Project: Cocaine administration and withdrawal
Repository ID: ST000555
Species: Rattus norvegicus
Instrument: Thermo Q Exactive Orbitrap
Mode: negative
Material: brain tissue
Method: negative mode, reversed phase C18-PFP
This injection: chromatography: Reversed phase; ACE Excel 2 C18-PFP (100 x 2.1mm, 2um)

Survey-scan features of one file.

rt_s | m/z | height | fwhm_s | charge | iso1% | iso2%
321 | 873.8 | 7.5e4 | 3 | - | - | -
321 | 895.2 | 6.7e4 | 2 | - | - | -
321 | 387.1 | 6.4e4 | 2 | - | - | -
321 | 353.4 | 6.2e4 | 2 | - | - | -
321 | 713.6 | 5.1e4 | 2 | - | - | -
321 | 860.5 | 4.6e4 | 4 | - | - | -
321 | 938.6 | 4.5e4 | 2 | - | - | -
321 | 619.3 | 1.2e6 | 2 | 1 | 32 | 8
321 | 494.9 | 5.3e5 | 1 | 1 | 26 | -
321 | 520.4 | 1.3e5 | 3 | - | - | -
321 | 698.8 | 7.2e4 | 2 | 1 | 26 | -
321 | 241.3 | 3.9e6 | 2 | 1 | 17 | 2
321 | 595.3 | 1.8e6 | 2 | 1 | 38 | 8
321 | 659.2 | 5.2e4 | 3 | - | - | -
321 | 684.5 | 5.1e4 | 5 | - | - | -
321 | 645.6 | 4.3e4 | 2 | - | - | -
322 | 716.5 | 1.0e5 | 9 | - | - | -
322 | 315.3 | 6.9e4 | 2 | - | - | -
322 | 653.4 | 5.0e4 | 3 | - | - | -
322 | 235.3 | 4.9e4 | 1 | - | - | -
322 | 327.2 | 3.5e6 | 2 | 1 | 19 | -
322 | 532.8 | 1.0e5 | 2 | - | - | -
322 | 654.4 | 4.7e4 | 3 | - | - | -
323 | 303.2 | 2.8e7 | 2 | 1 | 22 | 3
323 | 582.7 | 3.0e6 | 2 | 1 | 35 | 6
323 | 606.9 | 1.9e6 | 2 | 1 | 24 | -
323 | 481.3 | 7.6e5 | 2 | 1 | 33 | -
323 | 581.7 | 4.8e5 | 2 | - | - | -
323 | 605.9 | 4.4e5 | 2 | - | - | -
323 | 630.7 | 3.2e5 | 2 | - | - | -
323 | 348.8 | 2.3e5 | 2 | 1 | 12 | -
323 | 556.8 | 1.8e5 | 1 | - | - | -
323 | 629.6 | 1.1e5 | 2 | - | - | -
323 | 760.6 | 9.1e4 | 2 | 1 | 31 | -
323 | 387.1 | 8.8e4 | 2 | - | - | -
323 | 580.3 | 7.7e4 | 2 | - | - | -
323 | 920.6 | 5.3e4 | 3 | - | - | -
323 | 377.0 | 4.0e4 | 2 | - | - | -
323 | 279.2 | 5.4e7 | 2 | 1 | 20 | 2
323 | 558.9 | 4.3e6 | 2 | 1 | 31 | 10
323 | 558.1 | 8.7e5 | 2 | - | - | -
323 | 339.2 | 4.2e5 | 2 | 1 | 25 | 7
323 | 857.6 | 9.2e4 | 3 | 1 | 50 | -
323 | 632.1 | 7.3e4 | 2 | 1 | 61 | -
323 | 635.5 | 6.1e4 | 2 | 1 | 58 | -
323 | 970.0 | 5.2e4 | 4 | - | - | -
324 | 583.1 | 4.0e5 | 2 | - | - | -
324 | 291.3 | 9.8e4 | 2 | - | - | -
324 | 346.3 | 8.8e4 | 6 | - | - | -
324 | 537.6 | 6.8e4 | 4 | 1 | 43 | -
324 | 624.9 | 6.2e4 | 3 | 1 | 25 | -
324 | 611.7 | 5.7e4 | 2 | - | - | -
324 | 638.1 | 4.9e4 | 2 | - | - | -
324 | 545.4 | 4.5e4 | 5 | - | - | -
324 | 878.2 | 4.2e4 | 4 | - | - | -
324 | 546.6 | 2.4e5 | 2 | 1 | 53 | -
324 | 621.2 | 1.3e5 | 2 | - | - | -
324 | 445.4 | 1.1e5 | 8 | - | - | -
324 | 648.7 | 7.6e4 | 4 | - | - | -
324 | 267.3 | 6.6e6 | 1 | 1 | 18 | 2
324 | 608.8 | 1.6e5 | 2 | - | - | -
324 | 312.9 | 1.1e5 | 1 | - | - | -
324 | 547.9 | 1.1e5 | 2 | - | - | -
324 | 571.3 | 1.0e5 | 2 | 1 | 21 | -
324 | 535.0 | 8.5e4 | 4 | - | - | -
325 | 329.3 | 1.4e7 | 1 | 1 | 24 | -
325 | 659.8 | 1.3e5 | 3 | - | - | -
325 | 660.9 | 1.1e5 | 1 | - | - | -
325 | 890.2 | 4.8e4 | 3 | - | - | -
325 | 381.2 | 4.5e4 | 1 | - | - | -
325 | 889.1 | 4.0e4 | 3 | - | - | -
325 | 221.2 | 1.7e5 | 2 | 1 | 15 | -
325 | 317.3 | 5.3e4 | 2 | - | - | -
325 | 522.3 | 9.3e5 | 2 | 1 | 35 | 7
325 | 286.5 | 1.2e5 | 2 | - | - | -
325 | 544.4 | 8.4e4 | 2 | - | - | -
325 | 634.6 | 8.2e4 | 2 | - | - | -
325 | 610.7 | 6.9e4 | 3 | - | - | -
325 | 483.3 | 6.3e4 | 2 | - | - | -
325 | 759.6 | 4.8e4 | 6 | - | - | -
326 | 305.3 | 1.1e7 | 2 | 1 | 26 | 2
326 | 560.8 | 8.4e5 | 2 | - | - | -
326 | 597.3 | 3.3e5 | 2 | 1 | 36 | 14
326 | 351.4 | 1.5e5 | 3 | - | - | -
326 | 902.4 | 1.0e5 | 3 | - | - | -
326 | 389.2 | 9.7e4 | 2 | - | - | -
326 | 832.5 | 9.6e4 | 3 | - | - | -
326 | 586.0 | 6.8e4 | 2 | - | - | -
326 | 649.6 | 6.4e4 | 2 | - | - | -
326 | 699.2 | 6.4e4 | 2 | - | - | -
326 | 894.4 | 5.9e4 | 2 | - | - | -
326 | 285.4 | 5.6e4 | 2 | - | - | -
326 | 184.1 | 4.5e4 | 2 | - | - | -
326 | 382.2 | 4.3e4 | 3 | 1 | 36 | -
326 | 637.1 | 4.1e4 | 3 | - | - | -
326 | 255.2 | 7.7e7 | 2 | 1 | 18 | 2
326 | 510.8 | 1.0e7 | 2 | 1 | 23 | 5
326 | 300.9 | 9.9e5 | 2 | 1 | 18 | -
326 | 559.9 | 3.6e5 | 2 | - | - | -
326 | 351.1 | 1.9e5 | 2 | 1 | 34 | -
